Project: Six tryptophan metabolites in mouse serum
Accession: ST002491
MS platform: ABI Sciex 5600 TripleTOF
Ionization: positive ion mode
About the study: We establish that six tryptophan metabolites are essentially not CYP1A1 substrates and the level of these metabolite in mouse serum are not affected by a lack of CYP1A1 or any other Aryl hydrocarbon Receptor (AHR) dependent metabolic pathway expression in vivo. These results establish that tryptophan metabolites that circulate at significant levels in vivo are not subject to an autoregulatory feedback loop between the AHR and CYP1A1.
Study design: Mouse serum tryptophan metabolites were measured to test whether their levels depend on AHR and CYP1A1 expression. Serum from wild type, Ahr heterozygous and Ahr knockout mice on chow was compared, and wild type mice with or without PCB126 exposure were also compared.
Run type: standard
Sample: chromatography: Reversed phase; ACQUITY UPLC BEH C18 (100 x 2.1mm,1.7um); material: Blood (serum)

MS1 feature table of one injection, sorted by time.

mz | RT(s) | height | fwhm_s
839.5486 | 882 | 8.8e2 | 14
906.4978 | 882 | 7.2e2 | 26
658.4017 | 882 | 6.9e2 | 26
674.4343 | 882 | 6.9e2 | 31
967.5190 | 882 | 6.5e2 | 24
441.2089 | 882 | 5.8e2 | 48
250.1780 | 882 | 5.3e2 | 26
128.9606 | 882 | 4.7e2 | 24
407.7453 | 882 | 4.3e2 | 19
788.5508 | 884 | 1.4e3 | 36
706.4616 | 884 | 7.3e2 | 21
802.0393 | 884 | 6.6e2 | 10
910.5229 | 886 | 9.6e2 | 29
738.5381 | 886 | 8.5e2 | 14
815.0516 | 886 | 6.6e2 | 24
853.5686 | 886 | 4.4e2 | 26
891.5285 | 889 | 9.9e2 | 52
702.4303 | 889 | 8.9e2 | 17
882.5781 | 889 | 7.9e2 | 45
389.2516 | 889 | 6.4e2 | 31
724.4311 | 889 | 6.2e2 | 14
357.2990 | 889 | 6.0e2 | 21
424.7708 | 889 | 5.5e2 | 19
389.7652 | 889 | 4.6e2 | 17
537.1674 | 889 | 4.3e2 | 14
319.2240 | 889 | 3.8e2 | 14
826.5957 | 891 | 1.2e3 | 26
700.4190 | 891 | 9.9e2 | 43
852.6081 | 891 | 7.8e2 | 19
984.5441 | 891 | 6.8e2 | 40
886.5395 | 893 | 1.2e3 | 10
789.5509 | 893 | 1.2e3 | 36
732.4466 | 893 | 1.1e3 | 64
963.5616 | 893 | 1.1e3 | 86
917.5255 | 893 | 7.4e2 | 21
283.2639 | 893 | 7.2e2 | 52
862.5471 | 893 | 6.6e2 | 14
722.4504 | 893 | 6.1e2 | 24
877.6018 | 893 | 5.7e2 | 17
803.5941 | 893 | 5.0e2 | 17
315.1769 | 893 | 4.7e2 | 14
90.5066 | 893 | 4.2e2 | 21
868.5874 | 896 | 6.4e2 | 24
808.0763 | 896 | 5.1e2 | 17
357.8030 | 896 | 4.1e2 | 19
637.4232 | 896 | 3.9e2 | 17
760.4678 | 898 | 4.8e2 | 21
753.5255 | 901 | 9.7e2 | 50
844.5936 | 901 | 5.0e2 | 50
788.5968 | 903 | 7.1e2 | 38
769.4759 | 903 | 6.2e2 | 10
895.5373 | 903 | 5.0e2 | 19
750.4628 | 905 | 5.8e2 | 17
644.3885 | 905 | 5.1e2 | 21
752.4358 | 905 | 4.1e2 | 19
665.4228 | 908 | 1.1e3 | 67
507.3652 | 908 | 6.0e2 | 26
412.7727 | 908 | 5.1e2 | 26
676.4526 | 910 | 1.3e3 | 31
525.3727 | 910 | 1.1e3 | 67
762.5074 | 910 | 1.1e3 | 10
795.5737 | 910 | 1.1e3 | 50
777.5756 | 910 | 9.6e2 | 52
909.5064 | 910 | 7.5e2 | 21
928.4767 | 910 | 7.0e2 | 26
422.2532 | 910 | 6.1e2 | 10
747.4685 | 910 | 4.6e2 | 36
799.5652 | 912 | 1.3e3 | 57
755.5385 | 912 | 1.3e3 | 17
327.2506 | 912 | 1.2e3 | 14
936.5307 | 912 | 7.6e2 | 38
443.3357 | 912 | 7.0e2 | 33
445.2597 | 912 | 6.6e2 | 21
389.2591 | 912 | 5.9e2 | 14
359.1534 | 912 | 4.9e2 | 36
720.5561 | 915 | 1.3e3 | 29
837.5447 | 915 | 1.1e3 | 38
782.1009 | 915 | 1.1e3 | 19
416.2802 | 915 | 9.7e2 | 26
906.4947 | 915 | 8.2e2 | 17
373.2202 | 915 | 6.0e2 | 38
580.3601 | 915 | 5.5e2 | 14
383.3199 | 915 | 4.8e2 | 26
848.6115 | 915 | 4.7e2 | 29
746.4618 | 917 | 1.4e3 | 67
843.5739 | 917 | 1.4e3 | 19
652.4216 | 917 | 1.2e3 | 33
678.4742 | 917 | 1.2e3 | 17
924.5177 | 917 | 1.1e3 | 36
863.5145 | 917 | 1.1e3 | 55
636.4197 | 917 | 1.1e3 | 33
885.5280 | 917 | 9.7e2 | 17
803.5973 | 917 | 9.2e2 | 43
815.0380 | 917 | 7.3e2 | 19
860.5083 | 917 | 6.1e2 | 24
882.5760 | 920 | 9.2e2 | 21
720.4393 | 920 | 8.9e2 | 12
890.5732 | 920 | 8.1e2 | 33
752.5694 | 920 | 7.5e2 | 50
810.0422 | 920 | 7.2e2 | 26
947.4891 | 920 | 7.1e2 | 19
812.6015 | 922 | 1.4e3 | 40
430.2482 | 922 | 9.0e2 | 33
706.4598 | 922 | 7.2e2 | 31
722.5088 | 922 | 6.0e2 | 17
416.7779 | 922 | 6.0e2 | 14
250.1772 | 922 | 5.0e2 | 19
754.5357 | 924 | 1.3e3 | 102
822.5965 | 924 | 9.7e2 | 31
871.5490 | 924 | 9.5e2 | 64
862.5037 | 927 | 1.2e3 | 19
744.4779 | 927 | 1.1e3 | 57
772.4771 | 927 | 8.6e2 | 43
676.4202 | 927 | 8.4e2 | 17
666.4368 | 927 | 8.3e2 | 14
805.0547 | 927 | 7.6e2 | 24
538.1650 | 927 | 5.0e2 | 26
751.5718 | 929 | 1.2e3 | 17
865.5607 | 929 | 1.2e3 | 38
357.3013 | 929 | 1.2e3 | 48
726.4356 | 929 | 1.2e3 | 19
805.9996 | 929 | 1.1e3 | 21
865.5261 | 929 | 1.0e3 | 36
827.0484 | 929 | 9.3e2 | 31
480.2814 | 929 | 7.0e2 | 24
412.2726 | 931 | 1.4e3 | 62
599.5045 | 931 | 1.3e3 | 17
885.5001 | 931 | 1.1e3 | 19
894.5349 | 931 | 1.1e3 | 36
903.5488 | 931 | 9.0e2 | 19
717.4535 | 931 | 8.9e2 | 38
469.3629 | 931 | 7.3e2 | 14
496.3405 | 931 | 5.9e2 | 29
938.5334 | 931 | 5.8e2 | 14
827.5892 | 934 | 1.4e3 | 17
652.4101 | 934 | 1.2e3 | 19
503.3358 | 934 | 1.0e3 | 31
788.5951 | 934 | 9.8e2 | 24
780.0851 | 934 | 9.2e2 | 21
718.5739 | 934 | 8.9e2 | 26
734.5110 | 934 | 8.4e2 | 12
435.7706 | 936 | 9.2e2 | 81
923.4936 | 939 | 1.2e3 | 33
649.4284 | 939 | 1.0e3 | 24
609.3953 | 939 | 1.0e3 | 78
866.5167 | 939 | 9.7e2 | 14
424.2713 | 941 | 1.4e3 | 36
852.5322 | 941 | 1.3e3 | 21
821.5367 | 941 | 1.1e3 | 26
801.5512 | 941 | 1.0e3 | 17
351.2175 | 943 | 1.2e3 | 48
707.5403 | 943 | 8.3e2 | 29
910.5371 | 943 | 7.5e2 | 38
690.4348 | 946 | 1.2e3 | 33
803.5391 | 946 | 1.2e3 | 21
767.5382 | 948 | 1.2e3 | 12
909.4875 | 948 | 1.1e3 | 17
674.4301 | 948 | 1.1e3 | 24
718.5628 | 948 | 9.5e2 | 38
906.5066 | 948 | 8.8e2 | 17
813.0432 | 948 | 8.4e2 | 19
443.3362 | 948 | 8.0e2 | 38
884.0000 | 948 | 7.0e2 | 29
507.3652 | 950 | 9.7e2 | 29
665.4245 | 950 | 9.6e2 | 14
843.5269 | 950 | 9.6e2 | 71
126.9607 | 950 | 9.5e2 | 50
826.5929 | 953 | 1.4e3 | 40
827.0405 | 953 | 1.3e3 | 33
745.5563 | 953 | 1.2e3 | 21
857.5935 | 953 | 1.1e3 | 19
795.0609 | 953 | 1.0e3 | 29
425.2523 | 955 | 1.2e3 | 12
407.3368 | 955 | 1.1e3 | 12
891.5271 | 955 | 1.1e3 | 19
837.0275 | 955 | 1.0e3 | 21
420.2556 | 955 | 9.4e2 | 33
898.4696 | 958 | 1.3e3 | 19
363.3111 | 958 | 8.3e2 | 14
348.2010 | 958 | 7.0e2 | 21
882.5015 | 960 | 1.1e3 | 17
805.0435 | 960 | 1.0e3 | 24
60.0442 | 960 | 8.1e2 | 109
746.4960 | 962 | 1.4e3 | 31
363.1844 | 962 | 1.0e3 | 29
879.5375 | 965 | 1.4e3 | 21
858.5900 | 965 | 1.3e3 | 19
856.0216 | 965 | 1.2e3 | 19
817.0543 | 965 | 1.2e3 | 43
884.5007 | 965 | 8.9e2 | 19
273.1675 | 965 | 6.4e2 | 43
788.5334 | 967 | 1.3e3 | 24
808.0722 | 967 | 1.3e3 | 69
391.7759 | 967 | 9.1e2 | 14
100.9575 | 967 | 6.5e2 | 33
912.5565 | 969 | 1.4e3 | 21
814.5150 | 969 | 1.2e3 | 21
907.5752 | 969 | 1.2e3 | 24
813.0456 | 969 | 1.1e3 | 14
794.6006 | 972 | 1.4e3 | 19
